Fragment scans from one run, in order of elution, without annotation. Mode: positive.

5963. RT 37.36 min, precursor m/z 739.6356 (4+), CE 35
- ++++ over 60%: 1996.440, 844.832
- +++ 25 to 60%: 722.774
- ++ 5 to 25%: 845.746, 796.305, 679.086, 798.475, 499.553, 1945.214, 1015.875

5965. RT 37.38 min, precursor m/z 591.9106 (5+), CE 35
- ++++ over 60%: 1956.634, 1973.543, 499.490
- +++ 25 to 60%: 635.142, 722.473, 1977.990, 549.159, 723.104, 620.781, 679.149

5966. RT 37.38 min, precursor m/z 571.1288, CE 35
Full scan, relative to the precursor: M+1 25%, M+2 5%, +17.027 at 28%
- ++++ over 60%: 553.137, 181.106, 535.083
- +++ 25 to 60%: 527.353, 559.155, 534.387, 373.104, 480.751
- ++ 5 to 25%: 486.192, 550.265

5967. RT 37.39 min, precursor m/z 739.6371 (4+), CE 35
- ++++ over 60%: 1995.642, 844.774
- +++ 25 to 60%: 845.658, 722.619
- ++ 5 to 25%: 1970.260, 1991.856, 1977.504, 1929.018, 796.439, 605.831

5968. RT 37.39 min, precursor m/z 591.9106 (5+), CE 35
- ++++ over 60%: 722.707, 499.542
- +++ 25 to 60%: 549.105, 634.883
- ++ 5 to 25%: 557.686, 456.098, 605.487, 495.790, 635.607, 1984.665

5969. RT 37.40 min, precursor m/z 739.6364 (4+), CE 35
- ++++ over 60%: 844.835
- +++ 25 to 60%: 722.728
- ++ 5 to 25%: 1994.387, 845.751, 679.237, 798.467, 914.535, 1979.500, 499.519, 901.718

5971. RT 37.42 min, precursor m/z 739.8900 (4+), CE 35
- ++++ over 60%: 844.772
- +++ 25 to 60%: 845.669, 722.693
- ++ 5 to 25%: 635.043, 958.932, 901.780, 499.574, 796.747, 914.591, 1923.580

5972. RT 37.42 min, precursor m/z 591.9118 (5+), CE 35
- ++++ over 60%: 722.668, 499.544
- +++ 25 to 60%: 548.897, 634.934, 455.992, 504.969, 577.260, 557.599
- ++ 5 to 25%: 921.708, 653.910

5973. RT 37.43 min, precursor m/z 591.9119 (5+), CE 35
- ++++ over 60%: 722.656, 499.499
- +++ 25 to 60%: 635.097, 549.027, 577.368, 505.163, 495.907, 679.155, 605.587
- ++ 5 to 25%: 557.672

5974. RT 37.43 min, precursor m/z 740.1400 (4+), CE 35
- ++++ over 60%: 1970.197, 844.826
- +++ 25 to 60%: 1995.815, 845.569, 722.658, 796.368
- ++ 5 to 25%: 1989.339, 731.384, 635.102, 1015.619

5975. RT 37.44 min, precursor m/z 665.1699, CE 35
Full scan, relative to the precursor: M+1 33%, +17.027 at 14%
- ++++ over 60%: 255.114, 417.183
- +++ 25 to 60%: 418.266, 503.133, 256.167
- ++ 5 to 25%: 504.180, 634.433
- + up to 5%: 579.211, 622.014, 646.935

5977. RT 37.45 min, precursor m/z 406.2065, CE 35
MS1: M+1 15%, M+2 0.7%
- ++++ over 60%: 227.081
- +++ 25 to 60%: 388.836
- ++ 5 to 25%: 388.035
- + up to 5%: 191.121, 209.155

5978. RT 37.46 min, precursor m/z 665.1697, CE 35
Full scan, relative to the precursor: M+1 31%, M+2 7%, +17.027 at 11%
- ++++ over 60%: 255.048, 417.167
- +++ 25 to 60%: 503.178
- ++ 5 to 25%: 579.112
- + up to 5%: 647.263, 652.965, 620.960

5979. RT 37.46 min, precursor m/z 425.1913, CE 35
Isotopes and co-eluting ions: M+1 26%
- ++++ over 60%: 365.225, 363.261
- +++ 25 to 60%: 323.215
- ++ 5 to 25%: 407.324, 281.189, 389.289, 146.989
- + up to 5%: 366.376, 305.217, 263.192

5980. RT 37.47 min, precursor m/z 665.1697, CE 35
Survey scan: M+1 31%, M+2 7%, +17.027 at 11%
- ++++ over 60%: 255.122, 417.136
- +++ 25 to 60%: 418.143, 256.186, 504.214
- ++ 5 to 25%: 503.160, 634.160, 579.024, 597.892, 563.733

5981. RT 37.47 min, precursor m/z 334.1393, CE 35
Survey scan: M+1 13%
- ++++ over 60%: 205.003
- +++ 25 to 60%: 188.038
- + up to 5%: 317.288, 316.167, 271.161

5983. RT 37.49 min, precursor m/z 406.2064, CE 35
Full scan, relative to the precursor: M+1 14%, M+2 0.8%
- ++++ over 60%: 227.070
- +++ 25 to 60%: 388.805
- ++ 5 to 25%: 388.129
- + up to 5%: 209.196

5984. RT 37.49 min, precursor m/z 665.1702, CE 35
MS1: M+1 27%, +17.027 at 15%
- ++++ over 60%: 255.152, 417.104
- +++ 25 to 60%: 503.224
- ++ 5 to 25%: 621.253, 579.202, 646.970, 650.661
- + up to 5%: 236.986, 567.301, 616.089

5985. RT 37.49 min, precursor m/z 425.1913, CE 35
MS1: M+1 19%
- ++++ over 60%: 365.214, 363.272
- +++ 25 to 60%: 323.237
- ++ 5 to 25%: 407.292, 281.262, 147.035, 389.249
- + up to 5%: 366.270, 324.187

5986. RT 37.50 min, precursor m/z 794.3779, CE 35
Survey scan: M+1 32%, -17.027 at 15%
- ++++ over 60%: 761.427
- +++ 25 to 60%: 750.417, 759.575, 735.795, 398.218, 666.106
- ++ 5 to 25%: 675.485, 396.275, 707.789, 778.355

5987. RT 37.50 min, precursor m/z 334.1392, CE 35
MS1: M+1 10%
- ++++ over 60%: 204.989
- +++ 25 to 60%: 188.037
- + up to 5%: 317.214, 316.053

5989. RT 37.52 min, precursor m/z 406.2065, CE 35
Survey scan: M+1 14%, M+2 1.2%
- ++++ over 60%: 227.071
- +++ 25 to 60%: 388.708
- + up to 5%: 387.811, 209.119

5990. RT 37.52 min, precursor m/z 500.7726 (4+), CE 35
- ++++ over 60%: 521.029
- +++ 25 to 60%: 591.693
- ++ 5 to 25%: 480.955, 347.733, 570.412, 472.421, 571.018, 521.891
- + up to 5%: 431.423, 1994.710

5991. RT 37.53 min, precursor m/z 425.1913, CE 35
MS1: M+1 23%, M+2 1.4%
- ++++ over 60%: 365.269, 363.259
- +++ 25 to 60%: 323.189
- ++ 5 to 25%: 407.368, 281.266, 389.284, 147.076, 364.414, 366.358
- + up to 5%: 305.301

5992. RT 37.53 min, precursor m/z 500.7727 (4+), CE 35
- ++++ over 60%: 521.016
- +++ 25 to 60%: 591.562
- ++ 5 to 25%: 480.906, 570.543, 347.654, 431.453, 861.525, 472.366
- + up to 5%: 417.313, 473.134

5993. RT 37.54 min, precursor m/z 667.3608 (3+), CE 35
- ++++ over 60%: 521.069
- ++ 5 to 25%: 886.938, 960.527, 591.624, 943.545, 1040.652, 700.575, 732.395, 961.621, 887.768

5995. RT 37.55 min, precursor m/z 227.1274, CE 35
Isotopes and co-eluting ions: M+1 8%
- ++++ over 60%: 209.069
- +++ 25 to 60%: 191.117
- + up to 5%: 167.102, 85.006, 163.059

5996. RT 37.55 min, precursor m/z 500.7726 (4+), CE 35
- ++++ over 60%: 521.054
- +++ 25 to 60%: 591.652
- ++ 5 to 25%: 480.930, 570.562, 347.690, 472.390, 431.376, 521.892
- + up to 5%: 417.305, 861.486

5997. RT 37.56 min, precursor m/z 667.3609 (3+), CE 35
- ++++ over 60%: 521.040
- +++ 25 to 60%: 886.930
- ++ 5 to 25%: 960.532, 700.632, 591.630, 961.577, 1040.634, 943.575, 521.954, 732.445

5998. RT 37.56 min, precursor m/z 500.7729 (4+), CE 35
- ++++ over 60%: 521.007
- +++ 25 to 60%: 591.566
- ++ 5 to 25%: 480.950, 570.577, 347.702, 472.368, 1989.998
- + up to 5%: 1978.928, 861.511, 431.255

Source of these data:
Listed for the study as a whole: food metagenome, blank sample
Acquired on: LTQ-FT (Thermo Fisher Scientific)
Sample: organism: food metagenome; food: Tofu
Data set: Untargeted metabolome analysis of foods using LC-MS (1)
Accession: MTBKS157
